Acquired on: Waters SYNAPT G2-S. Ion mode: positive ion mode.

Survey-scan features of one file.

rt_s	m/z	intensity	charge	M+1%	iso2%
40	479.246	3.3e3	-	-	-
40	1023.552	3.3e3	-	-	-
40	850.264	3.2e3	-	-	-
40	264.107	2.9e3	-	-	-
43	375.213	1.9e6	1	20	2
43	317.210	1.3e6	1	19	2
43	335.221	8.8e5	1	19	2
43	299.200	4.1e5	1	19	2
43	407.150	2.1e5	1	22	39
43	391.186	1.4e5	1	21	9
43	722.345	1.4e5	1	43	11
43	759.374	1.2e5	1	42	-
43	743.401	7.4e4	1	40	20
43	368.424	6.8e4	1	28	-
43	281.189	6.7e4	1	22	-
43	258.109	5.8e4	-	-	-
43	389.140	5.6e4	1	30	12
43	271.205	5.5e4	1	18	-
43	289.215	5.5e4	1	20	-
43	693.392	4.7e4	-	-	-
43	372.205	4.6e4	2	38	-
43	794.602	3.7e4	1	48	-
43	185.096	3.0e4	-	-	-
43	411.147	3.0e4	1	26	-
43	353.230	2.5e4	1	17	-
43	203.106	2.4e4	-	-	-
43	215.143	2.3e4	-	-	-
43	377.190	2.1e4	1	18	101
43	217.104	2.0e4	1	12	-
43	253.194	1.9e4	-	-	-
43	233.153	1.8e4	-	-	-
43	201.127	1.7e4	-	-	-
43	466.164	1.7e4	-	-	-
43	187.088	1.6e4	2	22	-
43	280.095	1.5e4	-	-	-
43	196.093	1.5e4	-	-	-
43	415.146	1.4e4	-	-	-
43	450.177	1.4e4	1	30	43
43	740.356	1.4e4	-	-	-
43	405.185	1.3e4	-	-	-
43	405.154	1.2e4	-	-	-
43	219.138	1.2e4	-	-	-
43	257.189	1.2e4	-	-	-
43	430.166	1.1e4	-	-	-
43	363.200	1.0e4	-	-	-
43	275.200	9.5e3	-	-	-
43	261.130	9.1e3	-	-	-
43	183.117	8.7e3	-	-	-
43	345.086	8.6e3	-	-	-
43	449.155	8.6e3	-	-	-
43	409.187	8.4e3	-	-	-
43	104.107	8.2e3	-	-	-
43	173.078	8.1e3	-	-	-
43	395.200	7.9e3	-	-	-
43	369.350	7.4e3	-	-	-
43	205.098	7.3e3	-	-	-
43	318.118	7.1e3	-	-	-
43	186.112	7.1e3	-	-	-
43	178.082	6.7e3	-	-	-
43	423.196	6.7e3	-	-	-
43	322.101	6.0e3	-	-	-
43	351.214	6.0e3	-	-	-
43	175.112	5.8e3	-	-	-
43	333.204	5.7e3	-	-	-
43	173.096	5.7e3	-	-	-
43	402.147	5.6e3	-	-	-
43	187.148	5.5e3	-	-	-
43	209.153	5.5e3	-	-	-
43	431.201	5.0e3	-	-	-
43	433.205	4.6e3	-	-	-
43	131.085	4.5e3	-	-	-
43	387.144	4.5e3	-	-	-
43	165.092	4.2e3	-	-	-
43	415.205	4.0e3	-	-	-
43	609.345	4.0e3	-	-	-
43	361.198	3.9e3	-	-	-
43	229.121	3.9e3	-	-	-
43	118.065	3.8e3	-	-	-
43	331.189	3.7e3	-	-	-
43	415.252	3.6e3	-	-	-
43	159.080	3.5e3	-	-	-
43	547.331	3.5e3	-	-	-
43	172.095	3.4e3	-	-	-
43	337.126	3.2e3	-	-	-
43	449.212	3.2e3	-	-	-
43	453.207	3.2e3	-	-	-
43	205.085	3.1e3	-	-	-
43	653.372	3.1e3	-	-	-
43	521.292	3.0e3	-	-	-
43	323.182	2.9e3	-	-	-
43	357.203	2.9e3	-	-	-
45	406.143	1.1e5	-	-	-
45	447.169	1.0e5	1	38	8
45	425.160	2.4e4	1	20	50
45	359.239	1.3e4	-	-	-
45	424.153	1.2e4	-	-	-
45	388.132	1.0e4	-	-	-
45	445.176	7.2e3	-	-	-
45	404.148	7.1e3	-	-	-
45	127.979	6.4e3	-	-	-
45	186.069	4.8e3	-	-	-
45	334.122	4.4e3	-	-	-
45	195.074	4.0e3	-	-	-
45	157.083	3.8e3	-	-	-
45	335.057	3.4e3	-	-	-
45	335.128	3.4e3	-	-	-
47	290.086	7.8e3	-	-	-
47	97.969	5.0e3	-	-	-
47	171.099	4.2e3	-	-	-
47	215.125	4.0e3	-	-	-
47	348.089	4.0e3	-	-	-
47	349.160	3.3e3	-	-	-
49	273.167	4.6e3	-	-	-
51	131.930	2.5e4	-	-	-
51	229.141	1.6e4	1	14	-
51	149.940	1.6e4	1	5	37
51	133.927	1.1e4	-	-	-
51	172.956	6.8e3	-	-	-
51	213.166	6.4e3	-	-	-
51	139.075	3.6e3	-	-	-
55	293.854	3.2e3	-	-	-
57	146.961	1.3e4	-	-	-
59	241.884	2.9e3	-	-	-
64	130.966	1.0e4	-	-	-
64	208.943	2.9e3	-	-	-
66	148.977	1.0e4	-	-	-
70	258.886	3.7e3	-	-	-
83	159.969	4.5e3	-	-	-
226	217.104	5.1e3	1	8	-
251	261.130	3.9e3	1	15	-
275	305.156	4.4e3	1	18	-
296	349.182	5.7e3	1	15	-
300	257.147	3.1e3	-	-	-
313	215.125	1.2e4	1	12	-
313	393.208	8.2e3	1	14	-
330	437.235	7.8e3	1	22	-
334	156.042	6.4e3	-	-	-
344	481.261	1.0e4	1	23	-
344	497.235	3.4e3	-	-	-
344	476.305	3.1e3	-	-	-
355	120.024	5.3e3	-	-	-
358	525.286	9.8e3	1	21	-
358	541.259	3.5e3	-	-	-
358	520.331	3.3e3	1	21	-
368	569.313	9.0e3	1	26	-
368	564.358	3.7e3	-	-	-
371	182.190	1.0e4	1	17	-
371	239.088	4.4e3	1	17	-
377	613.338	8.2e3	1	26	-
377	608.385	3.8e3	1	29	-
377	318.164	3.0e3	-	-	-
381	146.961	4.0e3	-	-	-
381	495.275	3.9e3	-	-	-
383	229.140	3.1e4	1	11	1
383	657.365	8.0e3	-	-	-
383	273.167	6.8e3	1	17	-
383	340.177	3.8e3	-	-	-
383	652.409	3.7e3	-	-	-
388	701.390	5.9e3	-	-	-
388	362.189	5.0e3	-	-	-
388	539.302	4.3e3	-	-	-
388	148.977	3.8e3	-	-	-
388	534.346	3.6e3	-	-	-
388	696.435	3.4e3	-	-	-
392	373.211	2.9e3	-	-	-
396	185.114	4.8e3	-	-	-
400	428.261	2.9e3	-	-	-
402	140.068	5.1e3	-	-	-
407	128.951	1.2e4	-	-	-
407	130.966	4.9e3	-	-	-
413	331.208	4.3e3	-	-	-
415	233.077	8.7e3	-	-	-
415	149.060	3.7e3	-	-	-
423	398.289	6.1e3	1	27	-
428	214.103	3.5e3	-	-	-
432	213.146	8.1e3	-	-	-
434	377.189	1.7e4	-	-	-
434	167.993	9.4e3	-	-	-
436	205.098	1.0e4	2	24	-
436	737.387	6.5e3	1	34	30
436	177.063	3.7e3	-	-	-
438	186.069	1.3e4	2	28	-
438	405.184	1.2e4	-	-	-
438	178.082	1.1e4	-	-	-
438	426.163	4.8e3	-	-	-
440	448.174	2.8e4	1	22	-
440	196.093	2.0e4	2	24	-
440	195.074	1.1e4	-	-	-
440	204.079	4.1e3	-	-	-
440	378.193	4.0e3	-	-	-
440	431.169	2.9e3	-	-	-
443	405.154	1.2e4	-	-	-
443	395.199	8.9e3	-	-	-
445	425.160	2.1e4	-	-	-
447	407.150	2.0e5	1	21	-
447	389.139	6.5e4	-	-	-
447	187.088	2.0e4	2	23	-
447	430.165	1.0e4	-	-	-
447	423.194	4.6e3	1	30	-
447	206.582	4.6e3	-	-	-
447	335.129	3.6e3	-	-	-
447	406.187	3.2e3	-	-	-
449	813.290	2.0e4	-	-	-
449	409.188	6.2e3	1	27	-
449	797.320	3.6e3	1	60	46
451	781.353	6.2e3	1	48	-
451	810.289	3.9e3	-	-	-
451	793.383	3.6e3	-	-	-
454	334.122	3.7e3	-	-	-
456	812.285	2.8e4	-	-	-
456	448.153	1.7e4	1	41	-
456	388.133	7.9e3	-	-	-
456	783.334	6.7e3	1	47	49
456	736.362	5.6e3	1	70	-
456	387.144	4.0e3	-	-	-
456	745.359	3.4e3	1	72	-
456	317.711	3.3e3	-	-	-
456	166.076	3.2e3	-	-	-
458	372.204	7.2e4	2	43	-
458	397.195	2.0e4	1	23	-
458	379.185	1.8e4	-	-	-
458	363.199	1.6e4	2	49	-
458	129.069	1.1e4	1	16	-
458	786.354	5.0e3	-	-	-
458	402.148	4.3e3	-	-	-
458	265.215	4.2e3	-	-	-
458	556.762	4.0e3	2	58	-
458	247.205	3.8e3	-	-	-
458	375.345	3.6e3	-	-	-
458	217.122	3.5e3	-	-	-
458	596.240	3.5e3	-	-	-
458	177.127	3.1e3	-	-	-
458	317.695	2.9e3	-	-	-
460	759.373	4.7e5	1	41	57
460	741.361	7.3e4	1	38	18
460	353.231	4.4e4	1	21	4
460	711.402	2.6e4	1	43	37
460	757.377	2.3e4	-	-	-
460	291.229	1.6e4	1	18	-
460	128.062	1.5e4	-	-	-
460	191.142	1.2e4	1	15	-
460	722.306	9.7e3	-	-	-
460	159.116	9.7e3	-	-	-
460	145.065	9.4e3	-	-	-
460	1148.537	9.3e3	1	95	50
460	335.249	9.3e3	-	-	-
460	317.181	9.2e3	2	25	-
460	225.126	9.0e3	1	19	-
460	145.101	8.6e3	-	-	-
460	142.077	7.3e3	-	-	-
460	251.163	7.2e3	-	-	-
460	375.243	7.0e3	-	-	-
460	767.369	6.8e3	1	42	41
460	189.163	6.7e3	-	-	-
460	762.335	6.6e3	-	-	-
460	161.096	6.4e3	-	-	-
460	199.111	5.9e3	-	-	-
460	317.256	5.8e3	-	-	-
460	335.345	5.6e3	-	-	-
460	205.085	5.0e3	-	-	-
460	358.238	5.0e3	-	-	-
460	299.226	5.0e3	-	-	-
460	135.080	4.9e3	-	-	-
460	165.092	4.8e3	-	-	-
460	133.101	4.8e3	-	-	-
460	201.090	4.4e3	-	-	-
460	317.402	4.4e3	-	-	-
460	227.179	4.2e3	-	-	-
460	215.106	3.7e3	-	-	-
460	105.070	3.5e3	-	-	-
460	335.268	3.5e3	-	-	-
460	318.189	3.5e3	-	-	-
460	168.091	3.4e3	-	-	-
460	217.157	3.4e3	-	-	-
460	821.286	3.2e3	-	-	-
460	171.080	3.0e3	-	-	-
460	231.137	2.9e3	-	-	-
462	317.210	4.3e6	1	21	2
462	335.220	3.0e6	1	19	2
462	375.213	2.5e6	1	19	3
462	299.199	1.5e6	1	19	2
462	722.344	6.1e5	1	43	10
462	391.186	4.3e5	1	18	8
462	743.401	2.8e5	1	40	10
462	281.189	2.5e5	1	19	2
462	271.205	2.1e5	1	18	-
462	289.215	2.0e5	1	18	-
462	693.391	1.6e5	1	42	10
462	185.096	1.1e5	1	14	-
462	763.371	1.0e5	1	37	20
462	802.329	8.8e4	1	44	12
462	203.106	8.6e4	1	11	-
462	215.142	7.3e4	1	15	-
462	253.194	6.5e4	1	21	-
462	359.239	6.2e4	1	20	3
462	201.127	6.1e4	1	14	-
462	818.302	5.4e4	1	48	21
462	233.153	5.3e4	1	16	-
462	740.355	4.9e4	-	-	-
462	219.137	4.1e4	1	14	-
462	257.189	4.0e4	1	19	-
462	758.377	3.6e4	-	-	-
462	720.349	3.2e4	1	44	-
462	275.200	3.0e4	1	22	-
462	183.116	2.9e4	1	17	-
462	727.423	2.4e4	1	55	44
462	173.132	2.1e4	1	14	-
462	209.153	2.1e4	1	12	15
462	157.101	2.0e4	1	16	-
462	187.148	1.9e4	1	15	-
462	239.179	1.8e4	1	21	-
462	273.219	1.7e4	1	19	-
462	175.111	1.7e4	1	13	-
462	754.371	1.7e4	1	59	23
462	263.178	1.7e4	1	22	-
462	814.289	1.6e4	1	56	53
462	173.096	1.5e4	-	-	-
462	390.143	1.5e4	-	-	-
462	307.226	1.5e4	1	23	-
462	141.070	1.5e4	-	-	-
462	167.085	1.4e4	-	-	-
462	229.194	1.4e4	1	20	-
462	197.132	1.2e4	1	18	-
462	155.085	1.2e4	-	-	-
462	773.376	1.2e4	1	42	16
462	131.085	1.2e4	-	-	-
462	205.158	1.1e4	1	19	-
462	811.281	1.1e4	-	-	-
462	197.095	1.1e4	1	18	-
462	229.122	1.1e4	1	18	-
462	159.080	1.1e4	-	-	-
462	169.101	1.0e4	1	16	-
462	99.080	9.9e3	-	-	-
462	165.070	9.8e3	-	-	-
462	152.062	8.7e3	-	-	-
462	834.277	8.7e3	1	50	32
462	221.153	8.6e3	1	20	-
462	211.111	8.5e3	-	-	-
462	255.209	8.4e3	1	22	-
462	143.085	8.3e3	-	-	-
462	115.054	7.9e3	-	-	-
462	800.331	7.7e3	1	49	-
462	117.070	7.6e3	-	-	-
462	261.109	7.5e3	-	-	-
462	413.168	7.1e3	-	-	-
462	171.116	7.0e3	-	-	-
462	133.065	6.9e3	-	-	-
462	243.210	6.7e3	-	-	-
462	191.106	6.7e3	-	-	-
462	153.069	6.7e3	-	-	-
462	119.085	6.4e3	-	-	-
462	187.111	6.3e3	-	-	-
462	175.148	6.3e3	-	-	-
462	789.350	6.1e3	1	50	-
462	161.132	6.0e3	-	-	-
462	747.395	5.7e3	1	37	-
462	118.065	5.7e3	-	-	-
462	193.122	5.4e3	-	-	-
462	157.064	5.4e3	-	-	-
462	739.366	5.2e3	-	-	-
462	147.116	5.1e3	-	-	-
462	731.408	5.0e3	1	41	-
462	255.173	4.7e3	-	-	-
462	273.184	4.5e3	-	-	-
462	183.080	4.5e3	-	-	-
462	787.363	4.4e3	1	41	-
462	738.360	4.4e3	-	-	-
462	189.127	4.4e3	-	-	-
462	317.491	4.3e3	3	68	-
462	168.081	4.3e3	-	-	-
462	415.148	4.3e3	-	-	-
462	780.346	4.2e3	-	-	-
462	822.276	4.1e3	-	-	-
462	243.137	4.1e3	-	-	-
462	221.117	4.0e3	-	-	-
462	163.075	3.7e3	-	-	-
462	207.116	3.7e3	-	-	-
462	213.127	3.7e3	-	-	-
462	207.137	3.6e3	-	-	-
462	174.098	3.6e3	-	-	-
462	181.101	3.5e3	-	-	-
462	725.391	3.4e3	-	-	-
462	782.328	3.4e3	-	-	-
462	336.199	3.4e3	-	-	-
462	1176.534	3.4e3	-	-	-
462	749.418	3.3e3	-	-	-
462	121.065	3.3e3	-	-	-
462	223.168	3.2e3	-	-	-
462	263.200	3.1e3	-	-	-
462	514.200	3.1e3	-	-	-
462	897.426	3.1e3	-	-	-
462	239.142	3.1e3	-	-	-
462	237.163	3.0e3	-	-	-
462	317.633	2.9e3	-	-	-
464	823.277	1.3e4	1	55	-
464	147.080	5.2e3	-	-	-
464	317.373	4.7e3	3	72	-
464	335.056	3.3e3	-	-	-
464	335.386	2.8e3	-	-	-
466	409.151	7.6e4	1	20	35
